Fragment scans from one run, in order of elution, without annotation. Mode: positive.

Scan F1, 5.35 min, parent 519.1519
[123.0658]=128
[231.0143]=184
[241.1049]=105
[291.1452]=568
[328.1532]=122
[343.1418]=84
[355.1409]=310
[356.1459]=178
[381.1590]=70
[412.1381]=115
[413.1359]=88
[440.1330]=136
[443.1402]=97
[519.1518]=1000

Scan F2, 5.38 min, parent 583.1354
[123.0655]=77
[199.9966]=52
[227.9906]=51
[246.0010]=74
[259.9628]=251
[274.9876]=63
[277.9744]=136
[291.1448]=1000
[292.1477]=121
[292.9974]=257
[583.1343]=566

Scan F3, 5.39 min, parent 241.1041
[123.0433]=101
[167.0165]=54
[168.0103]=83
[172.0862]=151
[198.0658]=147
[215.0194]=120
[241.1040]=1000

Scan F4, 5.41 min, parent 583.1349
[123.0655]=89
[199.9953]=86
[227.9902]=55
[246.0015]=62
[259.9631]=317
[260.9680]=55
[274.9865]=99
[277.9733]=150
[291.1445]=1000
[292.1476]=122
[292.9966]=291
[583.1350]=666

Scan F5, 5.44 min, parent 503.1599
[215.0184]=34
[291.1451]=86
[341.1244]=35
[359.1343]=100
[369.1518]=30
[395.1328]=58
[396.1417]=83
[397.1500]=62
[415.1430]=75
[427.1562]=37
[443.1359]=119
[455.1565]=42
[473.1143]=33
[503.1586]=1000

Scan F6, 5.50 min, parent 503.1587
[123.0657]=69
[215.0195]=71
[291.1441]=216
[315.1454]=101
[359.1313]=116
[369.1541]=86
[387.1121]=240
[395.1360]=89
[396.1414]=60
[397.1489]=130
[415.1431]=85
[443.1382]=140
[473.1151]=71
[503.1578]=1000

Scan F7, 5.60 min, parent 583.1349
[123.0659]=79
[184.9719]=46
[199.9954]=68
[227.9898]=83
[246.0007]=60
[259.9625]=245
[260.9662]=42
[274.9852]=92
[277.9735]=134
[291.1450]=1000
[292.1483]=120
[292.9966]=334
[294.0009]=46
[583.1327]=652

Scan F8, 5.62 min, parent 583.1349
[123.0664]=63
[184.9712]=44
[199.9953]=95
[212.9689]=39
[227.9907]=82
[246.0013]=94
[259.9631]=231
[260.9692]=53
[274.9862]=89
[277.9740]=110
[291.1450]=1000
[292.1484]=136
[292.9964]=307
[583.1345]=678

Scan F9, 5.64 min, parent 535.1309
[153.0000]=58
[290.1370]=52
[291.1450]=240
[371.1180]=111
[425.1451]=472
[426.1497]=115
[427.1049]=117
[437.1439]=57
[455.1009]=78
[459.0796]=91
[474.1074]=49
[489.1288]=59
[533.1663]=67
[535.1304]=1000

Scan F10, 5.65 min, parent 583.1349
[123.0659]=67
[199.9953]=72
[212.9674]=47
[213.0211]=37
[227.9904]=58
[246.0003]=101
[259.9619]=198
[274.9864]=64
[277.9744]=115
[291.1449]=1000
[292.1482]=122
[292.9967]=317
[294.0002]=52
[583.1342]=696

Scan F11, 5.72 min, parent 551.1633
[198.0343]=57
[243.0120]=48
[246.0019]=109
[261.0246]=740
[262.0305]=89
[263.0210]=54
[291.1447]=1000
[292.1484]=165
[551.1648]=246

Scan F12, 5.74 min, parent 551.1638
[123.0662]=62
[243.0124]=45
[246.0008]=89
[261.0249]=634
[262.0276]=49
[263.0208]=45
[291.1452]=1000
[292.1491]=225
[551.1658]=282

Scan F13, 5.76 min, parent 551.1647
[123.0658]=36
[197.0267]=39
[243.0132]=52
[246.0005]=100
[261.0244]=632
[262.0269]=70
[291.1448]=1000
[292.1485]=130
[549.2207]=42
[551.1692]=309

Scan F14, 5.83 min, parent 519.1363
[181.0849]=35
[259.1176]=36
[275.1139]=48
[290.1371]=56
[291.1443]=40
[359.1345]=37
[369.1544]=69
[396.1445]=47
[401.1268]=92
[415.1434]=64
[429.1223]=70
[443.1383]=364
[444.1408]=102
[519.1364]=1000

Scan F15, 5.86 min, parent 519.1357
[259.1192]=39
[275.1143]=45
[290.1371]=82
[353.1610]=38
[359.1354]=41
[369.1554]=82
[396.1425]=69
[401.1285]=118
[413.0918]=60
[415.1433]=80
[429.1229]=93
[443.1385]=474
[444.1409]=110
[519.1364]=1000

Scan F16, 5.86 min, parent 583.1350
[123.0654]=67
[184.9712]=47
[199.9957]=77
[212.9660]=38
[227.9902]=80
[230.9786]=53
[246.0010]=70
[259.9628]=233
[274.9856]=91
[277.9735]=130
[291.1451]=1000
[292.1489]=140
[292.9963]=281
[583.1344]=700

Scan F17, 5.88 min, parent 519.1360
[259.1184]=36
[275.1137]=39
[290.1373]=84
[359.1357]=42
[369.1557]=85
[385.1336]=33
[396.1430]=71
[401.1281]=102
[413.0926]=55
[415.1443]=79
[429.1237]=105
[443.1385]=477
[444.1416]=112
[519.1364]=1000

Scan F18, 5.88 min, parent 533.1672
[181.0849]=52
[291.1454]=72
[315.0363]=47
[315.1444]=214
[316.1462]=29
[343.1406]=52
[403.1620]=489
[404.1662]=81
[425.1468]=61
[457.1066]=39
[473.1539]=71
[533.1685]=1000

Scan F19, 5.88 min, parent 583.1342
[123.0660]=66
[184.9717]=44
[199.9959]=76
[212.9678]=44
[227.9927]=75
[246.0013]=91
[259.9633]=232
[274.9846]=80
[277.9729]=127
[291.1449]=1000
[292.1492]=149
[292.9964]=333
[293.9992]=49
[583.1340]=700

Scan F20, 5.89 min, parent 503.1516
[123.0665]=61
[167.0155]=63
[181.0853]=52
[213.0217]=105
[215.0198]=70
[291.1469]=321
[415.1418]=75
[427.0895]=197
[442.1132]=275
[443.1180]=85
[488.1167]=87
[503.1462]=1000

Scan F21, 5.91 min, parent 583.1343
[123.0668]=61
[184.9710]=44
[199.9946]=74
[212.9673]=45
[227.9907]=79
[230.9787]=40
[246.0014]=83
[259.9628]=237
[274.9867]=81
[277.9730]=118
[291.1451]=1000
[292.1474]=153
[292.9973]=324
[583.1357]=737

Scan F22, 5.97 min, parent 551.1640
[123.0661]=44
[197.0256]=44
[198.0338]=43
[243.0157]=54
[246.0015]=118
[261.0242]=729
[262.0284]=84
[263.0208]=63
[291.1449]=1000
[292.1469]=143
[551.1649]=258

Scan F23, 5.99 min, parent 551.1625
[123.0660]=53
[197.0273]=42
[198.0347]=40
[246.0021]=109
[261.0247]=638
[262.0271]=75
[263.0240]=49
[291.1444]=1000
[292.1482]=140
[551.1664]=345

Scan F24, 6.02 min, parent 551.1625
[123.0665]=52
[197.0259]=61
[198.0334]=38
[243.0129]=53
[246.0015]=74
[261.0248]=672
[262.0276]=65
[291.1453]=1000
[292.1483]=134
[315.1446]=48
[551.1675]=266

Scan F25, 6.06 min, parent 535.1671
[123.0659]=79
[181.0861]=69
[183.0467]=337
[184.0497]=33
[211.0415]=68
[230.0056]=40
[245.0294]=468
[246.0341]=41
[291.1445]=1000
[292.1465]=122
[315.0360]=53
[457.1008]=42
[533.1523]=189
[535.1655]=208

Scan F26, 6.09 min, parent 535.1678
[123.0667]=96
[181.0847]=63
[183.0470]=322
[211.0422]=63
[217.0360]=44
[230.0057]=36
[245.0301]=402
[246.0347]=35
[261.0986]=42
[291.1449]=1000
[292.1464]=128
[315.0357]=34
[533.1529]=128
[535.1695]=197

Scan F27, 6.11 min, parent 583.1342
[123.0658]=70
[199.9959]=32
[259.9625]=448
[260.9672]=83
[261.9597]=45
[262.9501]=33
[274.9865]=104
[277.9731]=266
[278.9753]=31
[291.1445]=1000
[292.1473]=147
[292.9965]=242
[293.9996]=30
[583.1335]=542

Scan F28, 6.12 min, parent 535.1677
[123.0662]=72
[155.0523]=36
[181.0852]=50
[183.0467]=304
[211.0423]=49
[217.0345]=34
[230.0043]=36
[245.0294]=420
[246.0331]=57
[261.0982]=31
[291.1446]=1000
[292.1475]=141
[533.1521]=150
[535.1675]=201

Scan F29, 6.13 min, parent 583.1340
[123.0657]=71
[199.9950]=30
[259.9623]=450
[260.9668]=65
[261.9579]=48
[262.9505]=39
[274.9859]=99
[277.9731]=261
[278.9769]=30
[291.1445]=1000
[292.1476]=150
[292.9968]=248
[293.9992]=28
[583.1335]=556

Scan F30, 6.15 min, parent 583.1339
[123.0660]=68
[199.9963]=26
[259.9624]=466
[260.9672]=68
[261.9586]=37
[262.9494]=37
[274.9862]=105
[277.9731]=269
[279.9688]=26
[291.1447]=1000
[292.1477]=141
[292.9971]=237
[294.0013]=35
[583.1338]=499

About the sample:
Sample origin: Burkholderia cenocepacia
Instrument: impact II
Run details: strain: J2315; genotype: wild type; method: positive mode, impact II; extract: ethyl acetate; medium: M9 minimal medium
Data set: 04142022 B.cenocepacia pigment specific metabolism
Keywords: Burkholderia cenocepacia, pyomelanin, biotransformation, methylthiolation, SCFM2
